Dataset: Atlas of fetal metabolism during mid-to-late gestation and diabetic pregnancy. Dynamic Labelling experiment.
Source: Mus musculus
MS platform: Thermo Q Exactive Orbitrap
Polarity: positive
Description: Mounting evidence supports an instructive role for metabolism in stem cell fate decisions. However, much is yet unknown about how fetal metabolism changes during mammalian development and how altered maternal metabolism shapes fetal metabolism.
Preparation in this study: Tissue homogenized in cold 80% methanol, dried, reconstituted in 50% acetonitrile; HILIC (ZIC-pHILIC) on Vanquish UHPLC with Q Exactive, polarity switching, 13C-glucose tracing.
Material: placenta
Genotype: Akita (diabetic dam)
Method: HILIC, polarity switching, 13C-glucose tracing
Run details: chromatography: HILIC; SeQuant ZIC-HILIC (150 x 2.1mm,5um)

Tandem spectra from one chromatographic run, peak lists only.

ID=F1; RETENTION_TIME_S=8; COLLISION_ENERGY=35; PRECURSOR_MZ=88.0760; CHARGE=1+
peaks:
59.621(14)
70.066(237)
88.076(999)

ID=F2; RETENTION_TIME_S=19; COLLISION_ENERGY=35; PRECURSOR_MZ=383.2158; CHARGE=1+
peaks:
171.150(50)
193.133(999)
210.149(55)
276.020(59)

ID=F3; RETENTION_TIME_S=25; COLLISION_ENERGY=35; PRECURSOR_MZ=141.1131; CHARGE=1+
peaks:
50.007(174)
85.076(329)
112.087(881)
141.113(999)

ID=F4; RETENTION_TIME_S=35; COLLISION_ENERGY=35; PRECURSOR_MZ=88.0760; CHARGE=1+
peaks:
70.066(239)
88.076(999)

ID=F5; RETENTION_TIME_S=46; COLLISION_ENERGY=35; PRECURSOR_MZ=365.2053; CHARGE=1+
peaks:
122.108(51)
178.151(53)
193.133(999)
239.137(71)
259.856(54)
327.273(74)

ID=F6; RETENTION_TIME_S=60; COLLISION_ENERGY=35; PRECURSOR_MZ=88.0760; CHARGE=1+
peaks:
56.912(15)
70.066(264)
88.076(999)

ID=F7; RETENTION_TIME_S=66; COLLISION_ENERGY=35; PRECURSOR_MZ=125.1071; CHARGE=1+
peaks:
81.070(370)
125.107(999)

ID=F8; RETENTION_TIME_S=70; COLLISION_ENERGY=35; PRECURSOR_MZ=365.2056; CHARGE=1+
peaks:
68.884(72)
95.997(83)
98.964(77)
159.019(76)
193.133(999)

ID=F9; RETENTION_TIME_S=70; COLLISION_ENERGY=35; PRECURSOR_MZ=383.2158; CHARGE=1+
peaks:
119.952(48)
145.086(62)
193.133(999)
313.173(95)

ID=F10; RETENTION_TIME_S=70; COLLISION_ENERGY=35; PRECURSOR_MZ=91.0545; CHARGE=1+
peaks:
50.040(33)
65.039(101)
71.922(35)
73.085(56)
91.054(999)

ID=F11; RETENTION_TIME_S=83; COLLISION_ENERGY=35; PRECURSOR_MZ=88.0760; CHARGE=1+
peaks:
55.807(10)
70.066(247)
82.682(11)
88.076(999)

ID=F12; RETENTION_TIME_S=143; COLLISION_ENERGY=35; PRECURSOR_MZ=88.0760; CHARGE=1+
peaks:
54.066(44)
65.479(40)
68.333(41)
70.065(114)
71.577(60)
72.081(999)

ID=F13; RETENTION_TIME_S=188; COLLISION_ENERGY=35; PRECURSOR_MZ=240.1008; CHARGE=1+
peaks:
194.136(8)
212.106(5)
240.101(999)

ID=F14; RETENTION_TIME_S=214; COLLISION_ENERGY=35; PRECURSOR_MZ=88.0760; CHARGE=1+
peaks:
56.241(49)
60.910(50)
65.331(50)
72.081(999)

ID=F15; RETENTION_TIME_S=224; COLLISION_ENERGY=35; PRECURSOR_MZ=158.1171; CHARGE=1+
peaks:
158.090(6)
158.117(999)

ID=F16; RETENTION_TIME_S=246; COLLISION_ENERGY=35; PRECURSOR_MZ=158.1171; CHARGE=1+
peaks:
58.066(6)
158.117(999)

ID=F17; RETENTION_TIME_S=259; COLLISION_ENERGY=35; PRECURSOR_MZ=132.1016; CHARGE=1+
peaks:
86.097(999)
132.102(68)

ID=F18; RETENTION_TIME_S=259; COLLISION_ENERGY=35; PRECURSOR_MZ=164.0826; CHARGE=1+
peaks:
55.150(74)
56.428(82)
64.384(92)
69.615(83)
70.398(83)
120.081(999)

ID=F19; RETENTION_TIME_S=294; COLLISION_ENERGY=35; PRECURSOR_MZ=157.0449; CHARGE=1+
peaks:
50.967(68)
52.036(65)
111.054(81)
114.091(124)
131.066(140)
148.102(94)
157.045(999)

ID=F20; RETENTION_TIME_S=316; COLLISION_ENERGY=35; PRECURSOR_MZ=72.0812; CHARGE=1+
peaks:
56.050(22)
57.058(234)
72.081(999)

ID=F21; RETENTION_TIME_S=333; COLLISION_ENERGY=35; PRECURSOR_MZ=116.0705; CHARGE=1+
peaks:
70.066(999)
116.071(300)

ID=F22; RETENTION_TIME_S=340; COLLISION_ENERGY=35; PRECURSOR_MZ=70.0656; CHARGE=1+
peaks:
68.050(19)
70.066(999)

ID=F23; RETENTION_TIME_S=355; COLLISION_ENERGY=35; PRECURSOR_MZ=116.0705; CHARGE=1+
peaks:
70.066(999)
116.071(316)

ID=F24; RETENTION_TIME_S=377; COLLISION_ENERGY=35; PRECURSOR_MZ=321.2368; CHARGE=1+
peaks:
60.081(29)
101.060(50)
160.133(999)
162.112(21)

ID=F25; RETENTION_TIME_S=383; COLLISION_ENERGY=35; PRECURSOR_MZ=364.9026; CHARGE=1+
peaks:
193.133(24)
201.933(999)

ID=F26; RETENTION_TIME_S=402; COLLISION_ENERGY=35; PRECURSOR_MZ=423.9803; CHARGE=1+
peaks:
91.235(18)
156.885(999)

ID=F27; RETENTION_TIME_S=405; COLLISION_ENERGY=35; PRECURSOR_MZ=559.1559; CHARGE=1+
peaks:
90.091(21)
176.875(11)
212.095(999)

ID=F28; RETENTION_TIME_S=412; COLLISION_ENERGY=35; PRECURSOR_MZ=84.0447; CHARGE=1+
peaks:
56.050(84)
84.045(999)

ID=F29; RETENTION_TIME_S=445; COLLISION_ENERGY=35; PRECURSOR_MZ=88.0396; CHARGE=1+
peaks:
53.960(42)
56.099(47)
63.472(46)
70.066(105)
72.081(999)
78.609(49)
80.427(53)

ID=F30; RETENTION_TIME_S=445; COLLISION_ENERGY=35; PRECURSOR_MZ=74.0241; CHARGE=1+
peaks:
57.818(999)

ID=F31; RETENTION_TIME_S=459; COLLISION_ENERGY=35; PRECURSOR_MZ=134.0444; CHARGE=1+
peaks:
74.024(999)
88.040(746)
116.034(91)
134.045(62)

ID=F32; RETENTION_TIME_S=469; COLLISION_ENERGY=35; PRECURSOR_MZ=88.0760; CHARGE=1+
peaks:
53.266(36)
54.349(38)
55.081(38)
62.748(37)
70.066(67)
70.844(43)
72.081(999)

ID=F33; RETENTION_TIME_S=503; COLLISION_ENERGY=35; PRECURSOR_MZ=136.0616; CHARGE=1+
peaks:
119.035(15)
136.062(999)

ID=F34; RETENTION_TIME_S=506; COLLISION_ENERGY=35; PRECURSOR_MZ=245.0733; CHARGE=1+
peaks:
50.880(589)
66.166(564)
67.456(676)
91.236(692)
130.305(668)
133.278(680)
140.254(749)
142.948(999)
150.261(743)
204.277(735)
235.105(969)

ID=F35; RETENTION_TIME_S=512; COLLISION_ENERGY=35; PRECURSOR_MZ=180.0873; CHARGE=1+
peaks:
92.118(218)
111.036(200)
180.088(999)

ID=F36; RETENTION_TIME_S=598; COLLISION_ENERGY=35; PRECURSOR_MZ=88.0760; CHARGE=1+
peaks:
59.081(51)
72.081(999)
79.485(50)

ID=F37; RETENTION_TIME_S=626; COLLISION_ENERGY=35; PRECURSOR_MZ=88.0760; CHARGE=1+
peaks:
70.066(249)
88.076(999)

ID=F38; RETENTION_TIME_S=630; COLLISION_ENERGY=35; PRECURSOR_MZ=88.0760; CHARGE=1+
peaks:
53.899(48)
60.030(50)
69.020(46)
72.081(999)

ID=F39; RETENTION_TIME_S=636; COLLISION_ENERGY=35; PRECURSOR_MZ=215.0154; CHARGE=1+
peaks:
50.240(337)
54.760(325)
68.075(388)
134.442(415)
170.276(447)
215.016(999)

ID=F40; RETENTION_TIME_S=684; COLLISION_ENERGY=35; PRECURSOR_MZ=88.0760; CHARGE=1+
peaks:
55.688(12)
56.182(14)
56.588(11)
59.129(12)
70.066(254)
88.076(999)

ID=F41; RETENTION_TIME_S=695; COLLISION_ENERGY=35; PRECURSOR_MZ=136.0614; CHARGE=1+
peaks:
56.793(36)
57.824(32)
77.461(39)
84.787(36)
86.463(38)
91.055(43)
97.728(40)
136.062(999)

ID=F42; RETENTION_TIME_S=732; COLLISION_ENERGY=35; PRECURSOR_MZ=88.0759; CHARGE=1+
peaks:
67.960(11)
70.066(237)
88.076(999)

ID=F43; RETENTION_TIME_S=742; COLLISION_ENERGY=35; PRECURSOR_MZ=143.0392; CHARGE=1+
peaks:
78.997(43)
84.081(53)
97.008(112)
102.013(66)
109.916(60)
120.024(999)
143.039(584)

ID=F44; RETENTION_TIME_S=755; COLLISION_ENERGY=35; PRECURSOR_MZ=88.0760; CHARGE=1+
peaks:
70.066(256)
88.076(999)

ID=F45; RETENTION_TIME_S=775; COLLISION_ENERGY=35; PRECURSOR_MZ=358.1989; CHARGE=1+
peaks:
90.091(11)
212.095(999)

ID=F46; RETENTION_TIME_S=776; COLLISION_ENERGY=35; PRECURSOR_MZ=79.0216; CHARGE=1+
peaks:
61.011(195)
62.019(54)
62.990(27)
63.998(396)
79.022(999)

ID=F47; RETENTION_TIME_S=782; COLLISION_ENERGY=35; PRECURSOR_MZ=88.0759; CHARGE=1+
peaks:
70.066(267)
88.076(999)

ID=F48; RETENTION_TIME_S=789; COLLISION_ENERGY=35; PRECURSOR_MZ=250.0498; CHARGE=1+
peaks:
62.084(455)
160.966(999)
181.862(464)
250.049(589)

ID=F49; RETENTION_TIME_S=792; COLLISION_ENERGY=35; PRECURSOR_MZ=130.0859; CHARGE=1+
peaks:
84.081(999)
130.086(472)

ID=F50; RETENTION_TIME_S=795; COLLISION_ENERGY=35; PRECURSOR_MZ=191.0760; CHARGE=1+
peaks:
84.081(132)
123.988(27)
130.086(69)
191.076(999)

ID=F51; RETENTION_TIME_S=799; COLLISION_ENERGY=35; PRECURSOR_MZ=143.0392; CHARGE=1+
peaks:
51.901(29)
97.008(155)
102.013(47)
120.024(999)
143.039(571)

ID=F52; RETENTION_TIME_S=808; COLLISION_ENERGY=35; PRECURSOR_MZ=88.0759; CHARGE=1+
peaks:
50.932(8)
68.992(9)
70.066(215)
88.076(999)

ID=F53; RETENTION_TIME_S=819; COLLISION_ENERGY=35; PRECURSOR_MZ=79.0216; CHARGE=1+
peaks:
61.011(187)
62.019(60)
62.905(7)
62.991(19)
63.998(462)
79.022(999)

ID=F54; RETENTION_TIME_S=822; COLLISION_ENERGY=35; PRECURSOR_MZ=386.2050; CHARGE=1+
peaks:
60.056(78)
113.088(99)
116.071(78)
119.864(81)
168.990(78)
175.119(999)
212.095(644)
340.156(79)
343.830(100)
378.989(82)
379.039(81)

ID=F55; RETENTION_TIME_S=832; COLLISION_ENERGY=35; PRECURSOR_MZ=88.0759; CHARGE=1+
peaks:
70.066(249)
88.076(999)

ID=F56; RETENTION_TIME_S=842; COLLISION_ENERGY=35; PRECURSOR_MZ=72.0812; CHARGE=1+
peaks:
59.068(8)
72.081(999)

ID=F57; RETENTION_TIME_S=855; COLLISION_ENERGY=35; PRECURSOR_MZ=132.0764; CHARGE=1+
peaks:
51.439(745)
52.483(762)
64.437(886)
69.578(761)
74.787(884)
84.372(969)
87.838(892)
94.917(834)
129.067(999)

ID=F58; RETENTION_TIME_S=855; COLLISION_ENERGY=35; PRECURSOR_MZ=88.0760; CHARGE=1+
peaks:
70.066(255)
72.968(13)
88.076(999)

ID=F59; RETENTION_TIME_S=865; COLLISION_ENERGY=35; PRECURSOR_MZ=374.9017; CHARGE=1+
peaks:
51.536(539)
76.165(712)
80.324(716)
81.290(623)
86.377(650)
91.236(999)
92.886(584)
118.559(619)
134.381(642)
232.426(714)
305.066(894)
358.801(804)

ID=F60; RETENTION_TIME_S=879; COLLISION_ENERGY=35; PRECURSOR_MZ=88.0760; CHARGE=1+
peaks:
70.066(258)
74.933(11)
84.963(13)
88.076(999)

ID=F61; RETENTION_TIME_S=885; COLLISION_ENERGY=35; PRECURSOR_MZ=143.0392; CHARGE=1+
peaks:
97.008(162)
102.013(54)
120.024(999)
124.938(24)
143.039(579)

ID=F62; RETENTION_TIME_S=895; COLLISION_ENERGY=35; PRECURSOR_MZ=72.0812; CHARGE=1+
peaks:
72.045(34)
72.081(999)

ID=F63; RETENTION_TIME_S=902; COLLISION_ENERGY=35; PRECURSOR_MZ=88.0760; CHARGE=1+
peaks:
52.564(14)
56.590(13)
70.066(289)
70.295(15)
76.319(13)
88.076(999)
